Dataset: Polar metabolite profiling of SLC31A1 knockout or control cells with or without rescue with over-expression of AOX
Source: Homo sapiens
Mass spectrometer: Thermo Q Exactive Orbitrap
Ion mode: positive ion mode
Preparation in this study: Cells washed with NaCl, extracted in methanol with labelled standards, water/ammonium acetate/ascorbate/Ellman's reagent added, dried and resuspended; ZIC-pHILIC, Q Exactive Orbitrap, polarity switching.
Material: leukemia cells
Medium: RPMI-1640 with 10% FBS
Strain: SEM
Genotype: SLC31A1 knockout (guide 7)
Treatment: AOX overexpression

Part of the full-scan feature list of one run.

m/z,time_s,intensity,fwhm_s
146.060,361,1.1e5,24
134.118,361,1.0e5,29
229.099,361,1.0e5,19
318.117,361,7.1e4,65
120.030,361,7.1e4,28
139.124,361,7.0e4,28
912.005,361,6.2e4,44
452.321,361,5.8e4,102
256.175,361,4.9e4,56
217.064,361,4.7e4,13
275.105,361,4.6e4,21
107.065,361,4.3e4,18
310.111,361,4.1e4,44
174.112,361,4.0e4,18
122.070,362,1.3e5,34
270.120,362,1.2e5,18
460.203,362,6.9e4,97
209.154,362,4.5e4,6
155.069,364,3.6e5,25
132.081,364,6.4e4,12
452.928,364,6.0e4,22
334.112,364,4.7e4,10
255.097,364,4.6e4,18
306.081,364,4.1e4,40
154.044,364,4.0e4,31
179.064,364,3.7e4,9
72.044,365,4.2e5,44
158.068,365,4.0e5,22
109.063,365,3.0e5,24
250.109,365,1.6e5,15
120.069,365,1.4e5,31
140.044,365,1.2e5,22
103.052,365,1.2e5,28
120.080,365,1.1e5,38
247.109,365,1.0e5,18
194.085,365,8.7e4,54
178.050,365,6.4e4,56
342.128,365,6.1e4,35
126.074,365,5.6e4,32
240.142,365,5.0e4,52
393.290,365,4.7e4,53
358.367,365,4.1e4,30
178.086,365,3.7e4,13
137.045,367,1.4e5,19
466.906,367,1.2e5,19
104.059,367,9.9e4,37
157.071,367,9.3e4,19
477.949,367,4.8e4,19
246.097,367,4.6e4,9
272.124,367,4.6e4,15
100.112,368,3.6e5,96
74.060,368,2.4e5,44
576.002,368,1.4e5,49
147.076,368,1.1e5,44
142.098,368,1.1e5,24
150.056,368,8.3e4,32
303.118,368,6.4e4,37
167.034,368,6.0e4,35
99.055,368,5.2e4,65
721.502,368,5.2e4,55
175.090,368,4.7e4,41
550.005,370,1.2e5,25
140.071,370,5.8e4,49
359.126,370,3.5e4,15
450.932,371,3.3e5,27
345.086,371,7.3e4,56
197.045,371,6.4e4,31
846.896,371,4.0e4,13
200.165,371,3.9e4,9
80.049,371,3.5e4,27
239.139,373,3.2e5,94
102.059,373,1.9e5,18
172.108,373,9.3e4,55
296.097,373,6.4e4,33
268.104,373,4.6e4,22
147.055,373,3.4e4,10
250.988,374,4.7e4,22
356.108,374,3.8e4,16
159.113,374,3.7e4,7
369.091,374,3.5e4,24
136.039,374,3.5e4,10
230.102,374,3.3e4,12
441.160,376,4.5e4,9
380.117,376,3.2e4,12
182.067,377,2.0e5,16
181.061,377,3.6e4,22
311.179,377,3.2e4,18
178.123,379,2.4e5,38
118.123,379,5.6e4,30
124.022,380,5.3e4,16
195.088,380,5.0e4,31
184.006,380,4.2e4,13
168.011,382,4.0e5,30
146.045,382,1.1e5,31
378.967,382,7.2e4,25
353.005,382,4.8e4,24
415.999,383,3.5e5,19
335.015,383,6.2e4,55
371.314,383,3.9e4,18
149.060,383,3.3e4,12
